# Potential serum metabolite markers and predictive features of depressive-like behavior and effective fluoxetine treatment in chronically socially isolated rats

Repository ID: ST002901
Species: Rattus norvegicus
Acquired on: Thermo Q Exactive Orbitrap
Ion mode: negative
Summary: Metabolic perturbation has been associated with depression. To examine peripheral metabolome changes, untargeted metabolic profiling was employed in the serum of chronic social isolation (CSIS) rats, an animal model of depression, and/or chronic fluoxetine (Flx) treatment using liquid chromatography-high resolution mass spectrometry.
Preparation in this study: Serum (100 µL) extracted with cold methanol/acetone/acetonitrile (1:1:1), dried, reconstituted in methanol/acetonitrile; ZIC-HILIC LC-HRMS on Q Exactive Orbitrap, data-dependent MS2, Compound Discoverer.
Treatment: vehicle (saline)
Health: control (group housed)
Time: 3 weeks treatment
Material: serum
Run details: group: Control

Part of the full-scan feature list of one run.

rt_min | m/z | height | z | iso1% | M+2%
22.92 | 234.955 | 3.6e4 | - | - | -
22.92 | 199.888 | 3.2e4 | - | - | -
22.92 | 147.940 | 3.1e4 | - | - | -
22.92 | 386.841 | 3.0e4 | - | - | -
22.92 | 153.901 | 2.3e4 | - | - | -
22.92 | 130.876 | 2.1e4 | - | - | -
22.92 | 216.877 | 1.7e4 | - | - | -
22.92 | 243.913 | 1.7e4 | - | - | -
22.92 | 480.810 | 1.5e4 | - | - | -
22.92 | 193.878 | 1.5e4 | - | - | -
22.92 | 326.830 | 1.5e4 | - | - | -
22.92 | 430.867 | 1.4e4 | - | - | -
22.92 | 268.935 | 1.3e4 | - | - | -
22.92 | 143.911 | 1.2e4 | - | - | -
22.92 | 218.892 | 1.2e4 | - | - | -
22.92 | 482.789 | 1.2e4 | - | - | -
22.92 | 116.966 | 1.1e4 | - | - | -
22.92 | 124.887 | 1.1e4 | - | - | -
22.92 | 168.876 | 1.1e4 | - | - | -
22.92 | 104.929 | 1.1e4 | - | - | -
22.92 | 186.898 | 1.1e4 | - | - | -
22.92 | 212.882 | 1.0e4 | - | - | -
22.92 | 94.040 | 9.4e3 | - | - | -
22.92 | 171.067 | 8.9e3 | - | - | -
22.92 | 350.874 | 8.7e3 | - | - | -
22.92 | 155.898 | 8.5e3 | - | - | -
22.92 | 262.837 | 8.5e3 | - | - | -
22.92 | 322.871 | 8.3e3 | - | - | -
22.92 | 241.899 | 8.0e3 | - | - | -
22.98 | 144.944 | 6.9e4 | - | - | -
22.98 | 123.948 | 6.4e4 | - | - | -
22.98 | 334.879 | 5.8e4 | 1 | 10 | -
22.98 | 136.911 | 3.1e4 | - | - | -
22.98 | 240.911 | 3.0e4 | - | - | -
22.98 | 160.955 | 2.8e4 | - | - | -
22.98 | 340.835 | 2.2e4 | - | - | -
22.98 | 103.921 | 1.8e4 | - | - | -
22.98 | 100.954 | 1.7e4 | - | - | -
22.98 | 324.851 | 1.6e4 | - | - | -
22.98 | 251.945 | 1.4e4 | - | - | -
22.98 | 308.863 | 1.3e4 | - | - | -
22.98 | 142.965 | 1.0e4 | - | - | -
22.98 | 408.823 | 1.0e4 | - | - | -
22.98 | 138.908 | 9.5e3 | - | - | -
22.98 | 195.895 | 8.9e3 | - | - | -
22.98 | 476.776 | 8.8e3 | - | - | -
22.98 | 105.937 | 8.0e3 | - | - | -
23.03 | 258.916 | 6.1e4 | - | - | -
23.03 | 224.909 | 2.9e4 | - | - | -
23.03 | 182.897 | 2.2e4 | - | - | -
23.03 | 332.900 | 2.0e4 | - | - | -
23.03 | 402.867 | 1.9e4 | - | - | -
23.03 | 334.863 | 1.9e4 | - | - | -
23.03 | 320.886 | 1.8e4 | - | - | -
23.03 | 89.042 | 1.7e4 | - | - | -
23.03 | 404.846 | 1.7e4 | - | - | -
23.03 | 186.955 | 1.5e4 | - | - | -
23.03 | 400.887 | 1.4e4 | - | - | -
23.03 | 106.945 | 1.4e4 | - | - | -
23.03 | 124.892 | 1.0e4 | - | - | -
23.03 | 179.921 | 8.5e3 | - | - | -
23.03 | 378.905 | 8.2e3 | - | - | -
23.09 | 178.921 | 2.8e5 | 1 | 3 | 32
23.09 | 144.960 | 1.4e5 | 1 | 3 | -
23.09 | 89.047 | 6.3e4 | - | - | -
23.09 | 232.976 | 3.6e4 | - | - | -
23.09 | 206.973 | 2.4e4 | - | - | -
23.09 | 129.961 | 2.3e4 | - | - | -
23.09 | 122.896 | 2.3e4 | - | - | -
23.09 | 190.922 | 1.5e4 | - | - | -
23.09 | 268.952 | 1.4e4 | - | - | -
23.09 | 148.944 | 9.8e3 | - | - | -
23.09 | 201.927 | 9.1e3 | - | - | -
23.09 | 288.767 | 8.4e3 | - | - | -
23.09 | 233.155 | 8.3e3 | - | - | -
23.14 | 72.993 | 3.0e4 | - | - | -
23.14 | 94.005 | 1.1e4 | - | - | -
23.20 | 101.025 | 1.6e5 | - | - | -
23.20 | 89.003 | 3.8e4 | - | - | -
23.25 | 91.029 | 2.3e5 | - | - | -
23.25 | 89.015 | 3.3e4 | - | - | -
23.31 | 75.009 | 3.3e5 | - | - | -
23.31 | 89.022 | 2.5e5 | - | - | -
23.36 | 135.031 | 3.0e4 | - | - | -
23.42 | 118.905 | 2.3e5 | - | - | -
23.42 | 164.837 | 1.8e5 | - | - | -
23.42 | 120.902 | 7.3e4 | - | - | -
23.42 | 346.968 | 1.4e4 | - | - | -
23.42 | 300.963 | 1.3e4 | - | - | -
23.47 | 75.009 | 3.4e5 | - | - | -
23.47 | 101.025 | 1.6e5 | - | - | -
23.47 | 368.950 | 1.2e4 | - | - | -
23.47 | 108.047 | 9.6e3 | - | - | -
23.53 | 116.908 | 2.4e5 | - | - | -
23.58 | 89.015 | 3.8e4 | - | - | -
23.58 | 112.991 | 1.4e4 | - | - | -
23.75 | 116.909 | 2.4e5 | - | - | -
23.75 | 89.019 | 3.9e4 | - | - | -
23.75 | 148.992 | 8.1e3 | - | - | -
23.80 | 117.057 | 9.8e4 | - | - | -
23.80 | 119.026 | 8.2e3 | - | - | -
23.86 | 89.047 | 6.3e4 | - | - | -
23.86 | 89.034 | 3.3e4 | - | - | -
23.91 | 61.988 | 4.9e5 | - | - | -
23.91 | 71.014 | 7.1e4 | - | - | -
23.91 | 90.020 | 4.4e4 | - | - | -
23.91 | 89.016 | 4.0e4 | - | - | -
23.91 | 77.016 | 1.2e4 | - | - | -
23.91 | 112.005 | 8.2e3 | - | - | -
23.97 | 129.057 | 3.4e5 | - | - | -
23.97 | 86.000 | 1.3e5 | - | - | -
23.97 | 201.039 | 9.4e4 | 1 | 8 | -
23.97 | 94.040 | 9.9e3 | - | - | -
23.97 | 238.950 | 9.8e3 | - | - | -
24.02 | 160.843 | 4.9e5 | - | - | -
24.02 | 75.009 | 3.3e5 | - | - | -
24.02 | 89.002 | 5.2e4 | - | - | -
24.02 | 187.043 | 3.2e4 | - | - | -
24.02 | 221.013 | 1.2e4 | - | - | -
24.02 | 173.119 | 1.1e4 | - | - | -
24.02 | 68.996 | 1.0e4 | - | - | -
24.08 | 116.908 | 2.7e5 | - | - | -
24.08 | 120.902 | 8.1e4 | - | - | -
24.08 | 222.892 | 2.2e4 | - | - | -
24.08 | 198.923 | 1.9e4 | - | - | -
24.08 | 173.832 | 1.4e4 | - | - | -
24.08 | 88.989 | 8.4e3 | - | - | -
24.08 | 155.072 | 7.9e3 | - | - | -
24.13 | 89.028 | 2.0e5 | - | - | -
24.13 | 89.034 | 3.9e4 | - | - | -
24.13 | 176.827 | 1.8e4 | - | - | -
24.19 | 174.830 | 6.1e4 | - | - | -
24.19 | 89.016 | 3.6e4 | - | - | -
24.19 | 224.889 | 2.7e4 | - | - | -
24.19 | 186.915 | 2.6e4 | - | - | -
24.19 | 193.840 | 1.9e4 | - | - | -
24.19 | 226.886 | 1.7e4 | - | - | -
24.19 | 134.876 | 1.7e4 | - | - | -
24.19 | 180.863 | 1.7e4 | - | - | -
24.19 | 190.911 | 8.8e3 | - | - | -
24.19 | 228.884 | 8.7e3 | - | - | -
24.24 | 61.988 | 4.6e5 | - | - | -
24.24 | 170.834 | 2.8e5 | 1 | 6 | 49
24.24 | 168.837 | 1.8e5 | - | - | -
24.24 | 89.048 | 6.1e4 | - | - | -
24.24 | 89.002 | 5.7e4 | - | - | -
24.24 | 188.912 | 2.3e4 | - | - | -
24.24 | 195.856 | 1.8e4 | - | - | -
24.24 | 136.873 | 1.8e4 | - | - | -
24.24 | 178.866 | 1.3e4 | - | - | -
24.24 | 229.953 | 1.2e4 | - | - | -
24.24 | 200.920 | 1.2e4 | - | - | -
24.24 | 199.851 | 1.1e4 | - | - | -
24.30 | 101.025 | 1.4e5 | - | - | -
24.30 | 145.052 | 4.0e4 | - | - | -
24.30 | 197.853 | 2.0e4 | - | - | -
24.30 | 191.843 | 1.5e4 | - | - | -
24.30 | 154.934 | 1.0e4 | - | - | -
24.30 | 104.036 | 8.5e3 | - | - | -
24.41 | 91.029 | 2.1e5 | - | - | -
24.46 | 159.104 | 1.2e4 | - | - | -
24.46 | 162.021 | 8.4e3 | - | - | -
24.46 | 116.045 | 8.2e3 | - | - | -
24.52 | 75.009 | 3.5e5 | - | - | -
24.52 | 89.033 | 4.0e4 | - | - | -
24.52 | 186.046 | 1.0e4 | - | - | -
24.57 | 91.029 | 2.3e5 | - | - | -
24.63 | 89.047 | 6.3e4 | - | - | -
24.63 | 89.003 | 6.1e4 | - | - | -
24.68 | 75.009 | 3.2e5 | - | - | -
24.68 | 144.944 | 2.5e4 | - | - | -
24.74 | 61.988 | 5.1e5 | - | - | -
24.74 | 118.905 | 2.7e5 | - | - | -
24.74 | 164.837 | 2.3e5 | - | - | -
24.74 | 116.908 | 2.3e5 | - | - | -
24.74 | 86.000 | 1.7e5 | - | - | -
24.74 | 73.971 | 8.0e4 | - | - | -
24.74 | 130.931 | 5.5e4 | - | - | -
24.74 | 185.846 | 3.8e4 | - | - | -
24.74 | 112.983 | 1.5e4 | - | - | -
24.79 | 159.871 | 2.4e4 | - | - | -
24.79 | 112.991 | 1.2e4 | - | - | -
24.91 | 189.932 | 1.1e5 | - | - | -
24.91 | 89.003 | 6.2e4 | - | - | -
24.91 | 193.878 | 1.1e4 | - | - | -
24.91 | 247.872 | 8.1e3 | - | - | -
24.96 | 89.032 | 2.1e4 | - | - | -
25.02 | 145.943 | 3.6e4 | - | - | -
25.07 | 89.016 | 4.5e4 | - | - | -
25.07 | 89.034 | 3.4e4 | - | - | -
25.07 | 89.034 | 3.0e4 | - | - | -
25.13 | 91.029 | 2.0e5 | - | - | -
25.13 | 89.033 | 4.3e4 | - | - | -
25.13 | 233.958 | 9.5e3 | - | - | -
25.18 | 61.988 | 5.1e5 | - | - | -
25.18 | 89.002 | 5.4e4 | - | - | -
25.18 | 199.887 | 1.1e4 | - | - | -
25.18 | 101.953 | 1.0e4 | - | - | -
25.29 | 89.047 | 6.2e4 | - | - | -
25.29 | 143.964 | 7.9e3 | - | - | -
